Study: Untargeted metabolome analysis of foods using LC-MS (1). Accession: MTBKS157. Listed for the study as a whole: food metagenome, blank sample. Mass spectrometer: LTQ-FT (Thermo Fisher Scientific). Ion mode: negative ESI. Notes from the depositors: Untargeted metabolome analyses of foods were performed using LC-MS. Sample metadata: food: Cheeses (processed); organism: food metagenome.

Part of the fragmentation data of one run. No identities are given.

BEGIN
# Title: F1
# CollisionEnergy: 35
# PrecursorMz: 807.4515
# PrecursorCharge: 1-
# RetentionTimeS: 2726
- 790.4981 | 100
- 773.4799 | 57
- 791.5707 | 55
- 774.5814 | 28
- 789.7874 | 15
- 765.5148 | 12
- 693.5001 | 12
- 694.5829 | 7
- 356.3083 | 7
- 766.6357 | 5
- 642.4841 | 5
- 731.3582 | 3
- 580.5092 | 3
- 756.5219 | 2
- 748.4878 | 2
END

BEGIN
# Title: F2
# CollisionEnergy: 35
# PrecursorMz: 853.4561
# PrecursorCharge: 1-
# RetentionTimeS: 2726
- 649.4319 | 100
- 650.4630 | 83
- 835.4214 | 53
- 773.5229 | 44
- 671.3780 | 27
- 808.6253 | 20
- 809.4733 | 19
- 791.4280 | 12
- 405.2739 | 9
- 672.4979 | 7
- 764.8987 | 7
- 572.4127 | 7
- 505.9881 | 6
- 747.6042 | 6
- 513.3152 | 6
- 503.2505 | 5
- 836.5362 | 5
- 348.3556 | 5
- 492.3712 | 5
- 514.3807 | 5
- 834.7950 | 5
- 473.4614 | 5
- 603.5467 | 5
- 446.2688 | 5
- 366.1144 | 5
- 535.5156 | 4
- 425.3428 | 4
- 362.2929 | 4
- 361.3521 | 4
- 406.2941 | 4
- 763.3806 | 4
- 844.5158 | 4
- 417.4227 | 4
- 252.2334 | 4
- 468.3948 | 3
- 552.5739 | 3
END

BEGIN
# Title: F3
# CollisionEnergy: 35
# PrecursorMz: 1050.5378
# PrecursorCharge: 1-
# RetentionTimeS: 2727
- 918.4911 | 100
- 1032.4980 | 36
- 1033.5114 | 31
- 790.5593 | 25
- 1008.4923 | 13
- 1015.4885 | 10
- 693.5532 | 9
- 773.6033 | 9
- 936.6044 | 9
- 807.5508 | 6
- 1016.5671 | 4
- 1014.5422 | 4
- 876.5132 | 4
- 901.5352 | 3
- 1034.8053 | 3
- 998.5078 | 3
- 900.4762 | 2
END

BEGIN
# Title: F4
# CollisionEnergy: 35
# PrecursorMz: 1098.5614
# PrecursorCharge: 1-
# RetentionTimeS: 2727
- 983.5139 | 100
- 1080.4508 | 35
- 869.5200 | 14
- 721.4411 | 13
- 965.4736 | 12
- 877.5122 | 12
- 607.4500 | 7
- 477.4130 | 6
- 756.4508 | 5
- 836.5669 | 3
- 676.4122 | 3
- 739.5347 | 2
- 659.4778 | 2
END

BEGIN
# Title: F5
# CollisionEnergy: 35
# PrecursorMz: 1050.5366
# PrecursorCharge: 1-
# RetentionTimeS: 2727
- 918.5464 | 100
- 1032.4996 | 33
- 1033.5295 | 30
- 790.4854 | 29
- 1008.5267 | 10
- 1015.5032 | 10
- 693.5084 | 10
- 773.5431 | 9
- 936.5614 | 9
- 876.5594 | 5
- 807.6250 | 5
- 1016.5331 | 5
- 1014.5547 | 4
- 901.6093 | 4
END

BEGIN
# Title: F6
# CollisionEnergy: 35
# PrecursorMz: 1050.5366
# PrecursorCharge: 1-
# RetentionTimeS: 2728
- 918.5518 | 100
- 919.5795 | 54
- 1033.5060 | 54
- 1032.5564 | 34
- 790.5170 | 26
- 1034.5248 | 20
- 791.5527 | 12
- 1008.5969 | 10
- 1016.5151 | 10
- 1015.5325 | 10
- 693.5161 | 9
- 936.5892 | 9
- 773.5710 | 8
- 807.5612 | 6
- 774.5287 | 5
- 1009.6229 | 5
- 876.5742 | 5
- 937.5341 | 4
- 901.5175 | 4
- 1014.5769 | 4
- 694.5129 | 4
- 808.5909 | 3
- 877.6038 | 2
- 902.6324 | 2
END

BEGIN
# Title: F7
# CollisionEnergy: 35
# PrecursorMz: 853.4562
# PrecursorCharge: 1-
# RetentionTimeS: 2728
- 649.4290 | 100
- 835.3497 | 93
- 650.5004 | 88
- 808.3894 | 30
- 773.3500 | 30
- 809.4136 | 17
- 672.3335 | 16
- 405.2914 | 15
- 791.4193 | 13
- 671.5237 | 12
- 836.1533 | 9
- 513.4451 | 8
- 822.2336 | 7
- 361.4044 | 7
- 503.5296 | 6
- 366.4214 | 6
- 747.5767 | 5
- 446.1570 | 5
- 813.1657 | 5
- 473.4230 | 5
- 468.2951 | 5
- 464.2341 | 4
- 723.5269 | 4
- 843.6932 | 4
- 535.4581 | 4
- 795.4147 | 4
- 406.2892 | 4
- 463.2691 | 3
- 823.1185 | 3
- 746.6022 | 3
- 491.4382 | 3
- 628.6049 | 3
- 679.5801 | 3
- 765.5634 | 3
- 793.5850 | 3
- 737.2516 | 3
END

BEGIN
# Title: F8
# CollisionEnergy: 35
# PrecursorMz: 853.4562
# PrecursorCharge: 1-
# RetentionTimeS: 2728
- 739.5385 | 100
- 836.3933 | 39
- 650.3154 | 32
- 774.4526 | 19
- 651.5663 | 18
- 341.3648 | 13
- 725.3860 | 10
- 837.4891 | 9
- 300.1249 | 7
- 649.5408 | 6
- 792.3412 | 6
- 738.1473 | 6
- 672.8171 | 6
- 810.5558 | 6
- 415.4050 | 5
- 682.3405 | 5
- 573.3659 | 5
- 773.5653 | 5
- 834.8161 | 4
- 809.6087 | 4
- 673.5101 | 4
- 830.8781 | 4
- 561.5168 | 3
- 824.5322 | 3
- 612.3943 | 3
- 593.2590 | 3
- 779.2039 | 3
- 446.2783 | 3
- 468.3358 | 3
- 473.0975 | 3
- 370.8407 | 3
- 720.7652 | 3
- 405.3351 | 3
- 447.4257 | 2
- 299.2935 | 2
- 372.3644 | 2
END

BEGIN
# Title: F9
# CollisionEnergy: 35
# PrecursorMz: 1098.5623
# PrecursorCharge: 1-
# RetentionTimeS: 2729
- 983.5000 | 100
- 1080.5122 | 33
- 965.5068 | 14
- 721.4929 | 13
- 869.4346 | 12
- 877.5502 | 12
- 607.3382 | 5
- 477.3860 | 5
- 756.5419 | 3
- 836.4644 | 3
- 592.4703 | 3
- 659.4462 | 3
END

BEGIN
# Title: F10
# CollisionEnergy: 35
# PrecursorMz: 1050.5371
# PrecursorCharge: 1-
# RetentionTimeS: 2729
- 918.5084 | 100
- 1032.5264 | 34
- 1033.4927 | 30
- 790.5588 | 27
- 1008.5674 | 10
- 693.5286 | 9
- 773.4907 | 9
- 936.5665 | 8
- 1015.5830 | 8
- 1014.7114 | 5
- 876.5854 | 4
- 807.5704 | 4
- 901.6271 | 4
- 1016.6215 | 3
- 998.5735 | 2
- 804.5677 | 2
END

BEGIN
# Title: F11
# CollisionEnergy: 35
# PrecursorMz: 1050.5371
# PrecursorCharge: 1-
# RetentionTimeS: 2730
- 919.5302 | 100
- 918.5522 | 97
- 1033.5449 | 74
- 1034.5347 | 35
- 1032.5278 | 34
- 790.5034 | 25
- 791.5050 | 20
- 1009.6372 | 11
- 1016.4614 | 11
- 774.5768 | 10
- 1015.5574 | 10
- 1008.5959 | 10
- 693.5350 | 10
- 773.5154 | 10
- 936.5328 | 10
- 937.5916 | 7
- 807.5173 | 6
- 694.4517 | 6
- 808.5769 | 5
- 1017.5803 | 4
- 901.4875 | 4
- 902.5822 | 4
- 877.4875 | 4
- 1014.6387 | 3
- 999.5388 | 3
- 876.5839 | 3
- 805.4801 | 3
- 772.7509 | 2
- 991.6813 | 2
- 843.4369 | 2
END

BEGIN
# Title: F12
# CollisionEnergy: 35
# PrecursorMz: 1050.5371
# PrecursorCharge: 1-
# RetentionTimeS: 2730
- 919.5505 | 100
- 920.5463 | 73
- 1034.5278 | 60
- 1033.5056 | 42
- 791.5251 | 28
- 1035.5768 | 26
- 918.7162 | 22
- 1016.4736 | 14
- 1017.4888 | 12
- 1009.5398 | 12
- 792.6873 | 11
- 774.5087 | 9
- 937.5873 | 9
- 694.5369 | 8
- 1010.5437 | 6
- 775.5184 | 6
- 938.6104 | 5
- 790.4786 | 5
- 773.3867 | 5
- 902.5050 | 5
- 808.5272 | 5
- 1015.5171 | 4
- 695.5095 | 4
- 877.5334 | 4
- 693.5318 | 3
- 878.6255 | 3
- 903.5663 | 3
- 992.5890 | 3
- 809.5480 | 3
- 844.5212 | 2
- 999.5477 | 2
END

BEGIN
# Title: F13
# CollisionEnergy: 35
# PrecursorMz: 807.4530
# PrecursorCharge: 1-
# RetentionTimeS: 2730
- 791.5231 | 100
- 774.4147 | 49
- 792.5016 | 30
- 775.5886 | 16
- 790.7270 | 11
- 694.5186 | 10
- 766.6167 | 9
- 453.4371 | 5
- 695.5297 | 4
- 581.5875 | 4
- 357.4127 | 3
- 356.3116 | 3
- 767.5699 | 3
- 643.5634 | 3
- 732.6000 | 2
- 599.3339 | 2
END

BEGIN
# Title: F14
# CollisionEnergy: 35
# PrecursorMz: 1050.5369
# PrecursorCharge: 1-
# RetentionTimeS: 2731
- 919.5601 | 100
- 918.5310 | 97
- 1033.5430 | 62
- 1032.5369 | 36
- 1034.5347 | 34
- 790.5168 | 23
- 791.6144 | 21
- 1009.6106 | 13
- 693.5307 | 13
- 1015.5435 | 12
- 1016.5056 | 11
- 774.5336 | 10
- 1008.5016 | 10
- 773.5053 | 10
- 936.5626 | 8
- 937.5836 | 7
- 807.5695 | 7
- 694.5913 | 6
- 808.7064 | 5
- 877.5979 | 4
- 902.6870 | 4
- 1017.4979 | 4
- 901.4827 | 4
- 991.5277 | 3
- 1014.5828 | 3
- 876.4468 | 3
- 998.5126 | 2
- 843.5229 | 2
END

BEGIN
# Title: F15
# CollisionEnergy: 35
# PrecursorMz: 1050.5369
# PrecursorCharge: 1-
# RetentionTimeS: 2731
- 919.6021 | 100
- 920.5477 | 67
- 1034.5378 | 64
- 1033.5244 | 42
- 791.5654 | 28
- 1035.5312 | 27
- 918.7058 | 19
- 1009.5371 | 13
- 792.5430 | 13
- 1016.4968 | 13
- 1017.4822 | 12
- 694.5651 | 9
- 774.5134 | 9
- 937.4868 | 8
- 1010.5278 | 8
- 790.5183 | 7
- 693.6371 | 5
- 808.5454 | 5
- 1015.5100 | 5
- 773.4788 | 5
- 938.5341 | 4
- 775.5624 | 4
- 1018.5992 | 4
- 877.5840 | 4
- 902.5745 | 4
- 695.6258 | 3
- 809.5934 | 3
- 878.6039 | 2
- 903.5846 | 2
END

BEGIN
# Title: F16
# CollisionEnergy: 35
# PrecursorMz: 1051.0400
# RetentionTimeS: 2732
- 918.5098 | 100
- 1033.5151 | 34
- 1032.5007 | 30
- 790.4628 | 23
- 919.5278 | 11
- 1008.5193 | 10
- 1015.5540 | 8
- 773.4691 | 8
- 693.5127 | 8
- 936.5845 | 8
- 1034.5562 | 6
- 807.4801 | 6
- 1016.6191 | 6
- 1014.7034 | 5
- 876.5272 | 5
- 791.5961 | 4
- 901.5492 | 3
- 1009.5527 | 2
- 998.5460 | 2
END

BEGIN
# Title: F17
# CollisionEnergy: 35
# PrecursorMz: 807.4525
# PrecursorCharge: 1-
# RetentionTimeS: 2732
- 791.5415 | 100
- 774.4417 | 54
- 792.5717 | 29
- 790.8065 | 17
- 775.4506 | 15
- 766.4981 | 11
- 694.5611 | 11
- 453.4213 | 8
- 356.3010 | 4
- 643.5109 | 4
- 581.4828 | 3
- 767.6479 | 3
- 695.6017 | 3
- 357.3287 | 3
- 732.5724 | 2
- 693.7479 | 2
- 626.4995 | 2
END

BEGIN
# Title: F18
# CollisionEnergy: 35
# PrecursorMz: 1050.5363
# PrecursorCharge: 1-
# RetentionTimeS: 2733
- 919.5959 | 100
- 1034.5195 | 56
- 920.5079 | 49
- 1033.5125 | 41
- 791.5293 | 23
- 1035.5117 | 19
- 918.6958 | 18
- 1009.5164 | 12
- 1016.5742 | 10
- 792.5243 | 10
- 1017.5358 | 9
- 774.5462 | 8
- 694.5466 | 8
- 937.5315 | 8
- 790.4967 | 7
- 1010.6954 | 6
- 808.5786 | 6
- 1015.6406 | 6
- 773.7449 | 5
- 902.5211 | 4
- 877.5903 | 4
- 938.5947 | 4
- 693.4955 | 4
- 775.5107 | 4
- 1018.5417 | 3
- 695.6427 | 3
- 999.5956 | 2
- 809.6216 | 2
END

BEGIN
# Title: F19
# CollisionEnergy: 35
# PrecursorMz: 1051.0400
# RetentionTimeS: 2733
- 918.5219 | 100
- 1033.5594 | 40
- 1032.4866 | 35
- 790.5063 | 23
- 919.6030 | 14
- 1008.5461 | 11
- 1015.5653 | 10
- 773.4985 | 9
- 693.5618 | 9
- 936.4945 | 8
- 1034.5112 | 6
- 807.5189 | 6
- 1014.4591 | 5
- 1016.4875 | 5
- 876.5094 | 4
- 791.5731 | 3
- 901.4948 | 3
- 998.5586 | 2
- 1009.6176 | 2
END

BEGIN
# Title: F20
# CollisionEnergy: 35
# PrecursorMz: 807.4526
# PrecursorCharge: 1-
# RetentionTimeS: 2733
- 791.4649 | 100
- 774.4970 | 38
- 792.4843 | 25
- 775.5062 | 14
- 694.5931 | 10
- 453.4035 | 10
- 766.5670 | 8
- 773.7701 | 4
- 581.4267 | 4
- 356.2075 | 3
- 357.3918 | 2
- 732.5411 | 2
- 767.6417 | 2
- 643.6346 | 2
- 749.6017 | 2
END

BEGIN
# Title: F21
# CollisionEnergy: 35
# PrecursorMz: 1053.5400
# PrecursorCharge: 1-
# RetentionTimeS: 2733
- 920.6038 | 100
- 1035.5518 | 50
- 1034.5330 | 47
- 919.8239 | 34
- 921.5438 | 27
- 792.6117 | 19
- 1010.5054 | 15
- 1017.6436 | 13
- 791.7352 | 11
- 1036.5627 | 11
- 938.5825 | 10
- 775.5828 | 7
- 1018.5558 | 7
- 695.5745 | 6
- 774.7355 | 5
- 1016.6003 | 5
- 918.5522 | 5
- 809.6323 | 5
- 903.5613 | 4
- 878.5554 | 4
- 793.5719 | 4
- 694.5682 | 4
- 790.7452 | 4
- 1011.5526 | 3
- 1000.5237 | 3
- 808.7175 | 3
- 902.6090 | 3
- 776.5928 | 2
- 993.5664 | 2
- 693.5280 | 2
END

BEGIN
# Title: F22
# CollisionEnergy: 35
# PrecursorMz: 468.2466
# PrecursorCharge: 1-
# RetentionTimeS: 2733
- 340.2432 | 100
- 323.1921 | 94
- 337.2523 | 32
- 451.3795 | 20
- 209.0381 | 20
- 243.2423 | 18
- 224.0319 | 12
- 450.3483 | 11
- 293.2850 | 5
- 165.1464 | 4
- 279.3143 | 3
- 241.1730 | 2
END

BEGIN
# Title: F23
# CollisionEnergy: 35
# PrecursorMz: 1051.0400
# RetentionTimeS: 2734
- 918.5369 | 100
- 1032.4755 | 38
- 1033.5327 | 37
- 790.4926 | 23
- 919.6368 | 14
- 1008.5115 | 13
- 1015.4702 | 11
- 936.5425 | 10
- 693.5416 | 9
- 773.5560 | 8
- 1016.5133 | 6
- 807.5665 | 6
- 1034.5803 | 5
- 876.5385 | 5
- 901.6389 | 3
- 1014.5128 | 3
- 772.9509 | 3
- 791.5955 | 2
- 900.8861 | 2
- 998.6392 | 2
- 694.5792 | 2
END

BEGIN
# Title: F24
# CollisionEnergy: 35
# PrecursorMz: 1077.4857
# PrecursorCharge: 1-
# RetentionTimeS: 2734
- 1059.4216 | 100
- 997.4330 | 29
- 903.4762 | 8
- 973.4769 | 4
- 894.4210 | 3
- 1041.3723 | 2
END

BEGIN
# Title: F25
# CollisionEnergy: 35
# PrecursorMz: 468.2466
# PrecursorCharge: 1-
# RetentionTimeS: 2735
- 340.3357 | 100
- 323.1847 | 91
- 337.1650 | 35
- 209.0886 | 25
- 243.1924 | 23
- 451.2696 | 20
- 224.1176 | 14
- 450.3205 | 11
- 293.3097 | 6
- 165.1193 | 5
- 241.0864 | 3
- 225.1729 | 3
END

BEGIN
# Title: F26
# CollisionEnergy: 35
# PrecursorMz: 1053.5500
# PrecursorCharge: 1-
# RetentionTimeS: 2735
- 920.6102 | 100
- 921.6058 | 87
- 1035.5618 | 68
- 1036.5433 | 37
- 1034.5685 | 33
- 919.7087 | 28
- 792.5222 | 21
- 1018.5205 | 14
- 793.6357 | 13
- 1011.5469 | 13
- 1017.5128 | 12
- 791.5319 | 11
- 1010.5297 | 11
- 938.5986 | 10
- 775.5828 | 8
- 694.5746 | 7
- 695.5623 | 7
- 939.5544 | 7
- 774.7136 | 6
- 776.5439 | 5
- 903.5944 | 5
- 918.5612 | 5
- 878.5933 | 5
- 1019.5989 | 5
- 809.5369 | 4
- 1016.4885 | 4
- 790.8127 | 4
- 904.6013 | 4
- 879.6427 | 4
- 696.6856 | 3
- 808.6367 | 3
- 810.5631 | 3
- 993.6853 | 3
- 902.5951 | 3
- 807.6731 | 2
- 693.4323 | 2
END

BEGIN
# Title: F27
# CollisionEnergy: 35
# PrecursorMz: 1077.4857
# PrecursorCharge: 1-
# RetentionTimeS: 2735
- 1060.4193 | 100
- 1059.4863 | 41
- 998.6255 | 23
- 997.4861 | 11
- 904.6794 | 5
- 903.6375 | 4
- 1042.5100 | 3
- 974.5208 | 3
- 895.4703 | 2
END

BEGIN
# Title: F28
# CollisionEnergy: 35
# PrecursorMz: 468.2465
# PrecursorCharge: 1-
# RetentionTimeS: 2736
- 340.2698 | 100
- 323.1533 | 99
- 337.2315 | 41
- 451.2690 | 30
- 209.1380 | 27
- 243.2237 | 19
- 224.0160 | 14
- 450.2422 | 9
- 293.2819 | 5
- 165.1159 | 4
- 279.2701 | 3
- 225.2419 | 3
- 241.1486 | 2
- 409.2933 | 2
END

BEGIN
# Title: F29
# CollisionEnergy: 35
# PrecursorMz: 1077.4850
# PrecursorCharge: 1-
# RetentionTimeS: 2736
- 1059.3922 | 100
- 997.4653 | 30
- 903.4917 | 8
- 1041.3556 | 3
- 973.6284 | 3
- 894.4365 | 2
END

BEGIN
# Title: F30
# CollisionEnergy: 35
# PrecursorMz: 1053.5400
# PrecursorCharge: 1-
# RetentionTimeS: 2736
- 920.6106 | 100
- 1035.5247 | 59
- 1034.5533 | 50
- 921.5443 | 34
- 919.8506 | 30
- 792.5565 | 21
- 1036.6189 | 16
- 1010.5948 | 12
- 1017.4841 | 12
- 791.5810 | 11
- 1018.5042 | 10
- 938.5869 | 10
- 775.5479 | 8
- 918.7288 | 8
- 695.5621 | 7
- 793.5940 | 7
- 903.5710 | 5
- 809.5776 | 5
- 1016.5566 | 5
- 774.5982 | 5
- 1011.6594 | 4
- 878.6255 | 4
- 694.4980 | 4
- 939.6549 | 3
- 790.5411 | 3
- 693.5432 | 3
- 902.5597 | 3
- 776.6033 | 3
- 1000.4934 | 3
- 1019.6448 | 2
END

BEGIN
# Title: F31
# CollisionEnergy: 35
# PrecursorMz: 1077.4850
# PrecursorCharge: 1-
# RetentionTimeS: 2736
- 1060.5258 | 100
- 1059.3866 | 67
- 998.4918 | 28
- 997.5259 | 19
- 903.5417 | 8
- 904.5773 | 8
- 1042.5415 | 4
- 895.5255 | 3
- 771.5615 | 2
END

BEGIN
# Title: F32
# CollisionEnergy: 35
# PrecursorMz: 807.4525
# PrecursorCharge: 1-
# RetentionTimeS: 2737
- 791.5386 | 100
- 774.5168 | 43
- 792.4719 | 23
- 453.3335 | 19
- 790.8315 | 12
- 775.5040 | 12
- 766.5666 | 9
- 694.5368 | 8
- 599.4946 | 7
- 356.3480 | 3
- 643.5541 | 3
- 773.7554 | 3
- 581.4243 | 3
- 767.5468 | 3
- 582.5231 | 3
- 357.3531 | 3
- 695.5573 | 2
- 693.7259 | 2
END

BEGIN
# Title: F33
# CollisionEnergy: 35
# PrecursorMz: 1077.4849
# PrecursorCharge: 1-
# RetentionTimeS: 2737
- 1059.4380 | 100
- 997.4701 | 27
- 903.5470 | 7
- 1041.4730 | 4
- 894.3910 | 3
- 973.6187 | 3
END

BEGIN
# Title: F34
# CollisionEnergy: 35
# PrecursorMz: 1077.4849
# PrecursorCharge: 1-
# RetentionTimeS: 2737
- 1060.4440 | 100
- 1059.4780 | 53
- 998.5074 | 27
- 997.5017 | 14
- 903.5411 | 6
- 904.5369 | 5
- 1042.5012 | 3
- 974.4658 | 3
- 887.6525 | 2
END

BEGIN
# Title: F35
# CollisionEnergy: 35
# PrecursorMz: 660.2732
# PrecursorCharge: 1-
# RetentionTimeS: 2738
- 642.2459 | 100
- 580.3207 | 25
- 468.3245 | 3
- 562.3838 | 3
- 624.4034 | 2
- 486.4265 | 2
- 556.3910 | 2
END

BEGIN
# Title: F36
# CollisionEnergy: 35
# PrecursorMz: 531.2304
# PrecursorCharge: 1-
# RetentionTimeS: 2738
- 513.2086 | 100
- 451.2646 | 24
- 340.3465 | 3
END

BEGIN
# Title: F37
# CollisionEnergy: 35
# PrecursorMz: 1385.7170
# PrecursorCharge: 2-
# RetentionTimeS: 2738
- 1940.7317 | 100
- 1364.3503 | 11
- 1369.7856 | 9
- 1991.7708 | 8
- 1367.6995 | 5
- 1947.7474 | 5
- 1368.7384 | 4
- 984.1240 | 4
- 1256.4570 | 4
- 1223.6310 | 4
- 1946.7091 | 4
- 973.6105 | 3
- 1358.9783 | 3
- 1168.6714 | 3
- 972.6628 | 3
- 1349.7583 | 3
- 875.5095 | 3
- 1224.9307 | 3
- 1041.5767 | 3
- 1179.4913 | 3
- 1350.5598 | 2
- 876.7900 | 2
- 1033.4819 | 2
- 1343.9651 | 2
- 829.6960 | 2
END

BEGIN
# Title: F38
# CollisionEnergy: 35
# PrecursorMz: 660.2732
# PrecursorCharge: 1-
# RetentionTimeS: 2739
- 642.2558 | 100
- 580.3215 | 24
- 468.3340 | 3
- 486.4144 | 3
- 562.3813 | 3
- 556.4131 | 3
- 624.3270 | 2
END

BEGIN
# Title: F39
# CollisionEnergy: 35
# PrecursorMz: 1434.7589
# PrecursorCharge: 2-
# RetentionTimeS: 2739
- 1416.7905 | 100
- 1416.1616 | 85
- 1305.6351 | 75
- 1390.6516 | 73
- 1369.6769 | 65
- 1988.3934 | 59
- 1403.3521 | 42
- 1657.0179 | 39
- 1287.7616 | 31
- 732.6199 | 24
- 962.6727 | 22
- 768.5632 | 21
- 1976.4620 | 19
- 1193.5237 | 17
- 1265.0718 | 17
- 1192.8785 | 17
- 1373.1440 | 16
- 1387.4509 | 16
- 1994.7058 | 16
- 1393.0283 | 15
- 1945.4119 | 14
- 1302.7803 | 13
- 1023.4349 | 13
- 1417.9481 | 13
- 1970.9252 | 12
- 920.4498 | 12
- 1937.6765 | 11
- 1115.2126 | 10
- 1117.7881 | 10
- 1991.1550 | 9
- 1828.8621 | 8
- 1419.5675 | 8
- 932.5780 | 8
- 1062.0433 | 8
- 1726.5471 | 8
- 1049.9655 | 8
END

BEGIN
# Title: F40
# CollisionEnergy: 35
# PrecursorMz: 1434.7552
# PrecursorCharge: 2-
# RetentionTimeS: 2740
- 1306.6755 | 100
- 1417.7357 | 94
- 1978.4308 | 87
- 1288.6091 | 70
- 1305.6458 | 47
- 1413.7186 | 46
- 1342.8223 | 44
- 1271.2268 | 25
- 1398.2107 | 22
- 1286.4366 | 21
- 1371.5110 | 19
- 781.5023 | 19
- 1937.7770 | 16
- 1979.2653 | 16
- 1139.4001 | 16
- 892.8092 | 16
- 1373.4819 | 15
- 1398.8721 | 15
- 745.3896 | 14
- 1806.9675 | 14
- 1390.9808 | 14
- 1417.1332 | 12
- 1049.2864 | 11
- 757.5806 | 11
- 1964.4459 | 11
- 1418.7971 | 10
- 1712.6707 | 10
- 1792.1180 | 9
- 1995.1542 | 8
- 1400.1987 | 8
- 588.0875 | 7
- 1627.7632 | 5
- 1988.1379 | 5
- 1949.3710 | 5
- 1416.3158 | 5
- 1940.9347 | 5
END
